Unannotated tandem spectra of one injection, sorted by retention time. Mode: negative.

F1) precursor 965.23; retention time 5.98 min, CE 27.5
strong (>30%): 955.91 956.53 924.89 947.18
medium (5-30%): 911.32 534.35 925.76 934.27 935.22 948.09 877.10 912.29 743.33 893.17

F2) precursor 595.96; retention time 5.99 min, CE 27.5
strong (>30%): 435.30 463.31 505.23
medium (5-30%): 506.30 464.41 579.54
weak (<5%): 565.27 536.67 562.94

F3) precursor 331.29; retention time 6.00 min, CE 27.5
strong (>30%): 313.26
medium (5-30%): 314.23
weak (<5%): 331.25

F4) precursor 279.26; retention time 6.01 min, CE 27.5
strong (>30%): 261.14
medium (5-30%): 262.26 259.31
weak (<5%): 279.22

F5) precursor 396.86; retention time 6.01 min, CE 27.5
strong (>30%): 369.10 370.21 351.34 377.57 352.16 353.23
medium (5-30%): 365.24 379.37 378.33 366.25 279.32 325.55 301.12 356.44

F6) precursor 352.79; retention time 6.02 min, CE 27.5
strong (>30%): 351.23 336.25 323.37
medium (5-30%): 337.32 294.91 335.12 338.28 347.24 279.07 309.29
weak (<5%): 251.03 320.26 310.29 263.35

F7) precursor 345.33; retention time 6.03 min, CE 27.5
strong (>30%): 313.34
medium (5-30%): 314.27
weak (<5%): 331.31

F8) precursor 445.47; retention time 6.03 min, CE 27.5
strong (>30%): 313.32 415.39
medium (5-30%): 314.29 427.36 416.44 191.02
weak (<5%): 295.32 428.33 331.32

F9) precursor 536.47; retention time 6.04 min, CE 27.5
strong (>30%): 506.56 336.37 311.34 310.42 504.52 507.51
medium (5-30%): 352.28 337.41 207.13 488.59 505.65 293.37 312.32 518.50

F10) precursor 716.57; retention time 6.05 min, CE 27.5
strong (>30%): 281.23 255.22
medium (5-30%): 627.65 452.28 282.31
weak (<5%): 253.18

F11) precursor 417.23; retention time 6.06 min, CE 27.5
strong (>30%): 343.21 325.19

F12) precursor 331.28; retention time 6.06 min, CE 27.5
strong (>30%): 313.26
medium (5-30%): 314.31
weak (<5%): 331.27

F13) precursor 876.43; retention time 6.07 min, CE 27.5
strong (>30%): 728.62 742.65 743.65
medium (5-30%): 741.67 754.66 744.65 714.39 813.57
weak (<5%): 825.75 729.72 712.51

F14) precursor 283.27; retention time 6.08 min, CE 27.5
strong (>30%): 265.19 283.39 174.04
medium (5-30%): 239.25 187.25 134.97 199.09 225.01 159.06 263.10 255.16 211.05 108.83 82.91

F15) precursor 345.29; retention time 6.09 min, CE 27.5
strong (>30%): 313.39
medium (5-30%): 314.37
weak (<5%): 331.32

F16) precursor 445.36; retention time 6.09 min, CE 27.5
strong (>30%): 313.24 415.31
medium (5-30%): 314.24 427.35 416.29 191.04
weak (<5%): 295.26 428.44 331.26

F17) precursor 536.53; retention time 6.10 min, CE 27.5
strong (>30%): 336.36 506.52 311.37 310.32 504.60
medium (5-30%): 507.65 337.45 352.35 207.23 505.64 293.40 488.54 312.46 518.47

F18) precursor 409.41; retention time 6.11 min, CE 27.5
strong (>30%): 335.22
medium (5-30%): 336.28 391.34
weak (<5%): 352.30 349.22 392.38

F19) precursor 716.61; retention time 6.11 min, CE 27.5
strong (>30%): 281.28 255.20
medium (5-30%): 452.28 627.70 282.29
weak (<5%): 256.33

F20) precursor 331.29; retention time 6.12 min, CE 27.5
strong (>30%): 313.37
medium (5-30%): 314.32
weak (<5%): 331.28

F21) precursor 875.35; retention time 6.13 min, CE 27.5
strong (>30%): 741.70 742.76
medium (5-30%): 743.69 728.63

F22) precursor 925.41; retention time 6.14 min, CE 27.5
strong (>30%): 837.29 663.22
medium (5-30%): 838.17 903.67 487.11 664.29
weak (<5%): 494.26 863.73 776.55

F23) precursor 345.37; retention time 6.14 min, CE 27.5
strong (>30%): 313.35
medium (5-30%): 314.29
weak (<5%): 331.32

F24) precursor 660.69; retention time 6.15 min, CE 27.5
strong (>30%): 404.40 630.70 379.37 627.65 628.62 631.68 378.40
medium (5-30%): 405.35 629.71 263.18 420.35 642.57 641.58 361.35

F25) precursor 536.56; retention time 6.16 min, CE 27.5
strong (>30%): 506.56 336.30 311.32 310.35 504.49 507.52
medium (5-30%): 337.41 352.35 207.15 505.74 488.62 293.34 312.43 518.48

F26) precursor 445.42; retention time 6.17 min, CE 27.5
strong (>30%): 313.35 415.38
medium (5-30%): 314.31 427.40 416.35 190.98
weak (<5%): 428.40 295.37 331.29

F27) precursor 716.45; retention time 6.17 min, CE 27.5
strong (>30%): 281.26 255.28
medium (5-30%): 452.36 627.55 282.25
weak (<5%): 253.11

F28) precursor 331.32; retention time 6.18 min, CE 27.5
strong (>30%): 313.22
medium (5-30%): 314.24
weak (<5%): 331.20

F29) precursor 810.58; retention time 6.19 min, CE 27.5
strong (>30%): 648.57
medium (5-30%): 367.29

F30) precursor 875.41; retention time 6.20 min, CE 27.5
strong (>30%): 741.62 742.66
medium (5-30%): 743.68 728.70
weak (<5%): 813.67

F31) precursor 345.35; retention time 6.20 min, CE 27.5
strong (>30%): 313.26
medium (5-30%): 314.30 331.29

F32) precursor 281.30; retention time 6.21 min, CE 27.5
strong (>30%): 281.32 263.28
medium (5-30%): 264.25 262.19 110.87 245.22
weak (<5%): 208.00 249.09 236.07 134.88

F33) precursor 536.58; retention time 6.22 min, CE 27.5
strong (>30%): 506.58 336.32 311.31 310.40 504.48 507.54
medium (5-30%): 352.31 337.42 207.19 293.33 505.60 488.58 312.35 297.22

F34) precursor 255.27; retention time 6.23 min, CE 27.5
strong (>30%): 255.25
medium (5-30%): 237.23 236.35
weak (<5%): 212.16 226.99 211.43 238.31 121.02 193.14 197.01 230.90 149.05 195.17 182.86

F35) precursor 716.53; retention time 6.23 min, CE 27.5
strong (>30%): 281.24 627.56
medium (5-30%): 255.21 452.22 282.25
weak (<5%): 701.74

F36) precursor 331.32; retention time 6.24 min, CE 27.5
strong (>30%): 313.33
medium (5-30%): 314.30
weak (<5%): 331.33

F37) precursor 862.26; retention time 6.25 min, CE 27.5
strong (>30%): 741.57 800.50 581.38 799.09 419.24 283.21
medium (5-30%): 816.89 785.48 742.52 715.56 279.17 801.62 582.48 830.48

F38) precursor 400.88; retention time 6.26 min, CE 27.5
strong (>30%): 400.88 294.84
weak (<5%): 295.93

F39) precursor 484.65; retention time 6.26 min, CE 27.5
strong (>30%): 440.82
medium (5-30%): 400.89

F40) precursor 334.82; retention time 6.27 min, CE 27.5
strong (>30%): 294.85
weak (<5%): 296.00 315.28

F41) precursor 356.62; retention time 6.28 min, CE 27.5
strong (>30%): 294.90 312.19 312.88
medium (5-30%): 310.86 288.94 341.08
weak (<5%): 330.83 273.53

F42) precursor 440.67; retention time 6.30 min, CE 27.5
strong (>30%): 400.96
medium (5-30%): 378.44 334.85 418.68 396.87
weak (<5%): 422.97 431.05 401.91

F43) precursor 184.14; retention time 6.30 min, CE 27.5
strong (>30%): 139.09 88.95 141.24 165.02
medium (5-30%): 124.94 109.05 140.56 68.89 92.93 167.13 122.92 166.06 112.96 153.02

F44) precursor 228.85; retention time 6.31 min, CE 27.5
strong (>30%): 188.98 184.72
weak (<5%): 211.12 189.94

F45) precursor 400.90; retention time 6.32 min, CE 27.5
strong (>30%): 400.94 294.85
medium (5-30%): 378.00 296.03
weak (<5%): 386.97 382.84

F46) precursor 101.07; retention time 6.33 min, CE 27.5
strong (>30%): 101.00
medium (5-30%): 56.96

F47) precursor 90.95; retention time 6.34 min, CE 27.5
strong (>30%): 90.92
medium (5-30%): 70.90
weak (<5%): 89.13 58.97

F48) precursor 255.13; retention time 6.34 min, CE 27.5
strong (>30%): 236.96
medium (5-30%): 255.22 237.89 211.11 196.78 246.12
weak (<5%): 167.27

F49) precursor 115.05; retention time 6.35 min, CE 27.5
strong (>30%): 114.88
medium (5-30%): 70.93
weak (<5%): 96.83

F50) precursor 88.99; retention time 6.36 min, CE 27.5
strong (>30%): 88.88

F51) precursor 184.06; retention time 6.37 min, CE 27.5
strong (>30%): 165.12 138.94 89.02
medium (5-30%): 68.93 166.17 140.01 141.10 156.90 101.01 109.00 153.16 166.86 92.89 112.74

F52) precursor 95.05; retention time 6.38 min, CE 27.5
strong (>30%): 94.92
medium (5-30%): 94.03

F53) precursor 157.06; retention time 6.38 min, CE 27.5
strong (>30%): 157.01
medium (5-30%): 138.86 113.01
weak (<5%): 112.28 128.94 126.97 110.80 100.89 99.06 116.96

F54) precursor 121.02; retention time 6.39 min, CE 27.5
strong (>30%): 120.89
weak (<5%): 76.99 93.00

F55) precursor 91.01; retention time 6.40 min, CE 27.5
strong (>30%): 90.91
medium (5-30%): 70.94 58.98
weak (<5%): 88.93

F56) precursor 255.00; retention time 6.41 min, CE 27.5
strong (>30%): 236.81
medium (5-30%): 254.89
weak (<5%): 210.91 237.69

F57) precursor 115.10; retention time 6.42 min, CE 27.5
strong (>30%): 115.04
weak (<5%): 70.99 97.07 59.05

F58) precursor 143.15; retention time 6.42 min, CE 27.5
strong (>30%): 143.02
medium (5-30%): 125.13
weak (<5%): 99.02 113.99 59.05 98.22 99.99 113.04 124.09 96.99

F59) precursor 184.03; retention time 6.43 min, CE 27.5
strong (>30%): 139.00 164.95 89.00 166.01 155.06
medium (5-30%): 153.08 69.00 166.91 56.99 101.12 139.91 93.22 122.96 124.94

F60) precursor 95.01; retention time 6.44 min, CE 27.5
strong (>30%): 94.83
weak (<5%): 65.00

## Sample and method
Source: Rattus norvegicus
Acquired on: Thermo Q Exactive Orbitrap
Material: brain tissue
Method: negative mode, reversed phase C18-PFP
Sample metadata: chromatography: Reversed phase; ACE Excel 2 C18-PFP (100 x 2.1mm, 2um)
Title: Cocaine administration and withdrawal
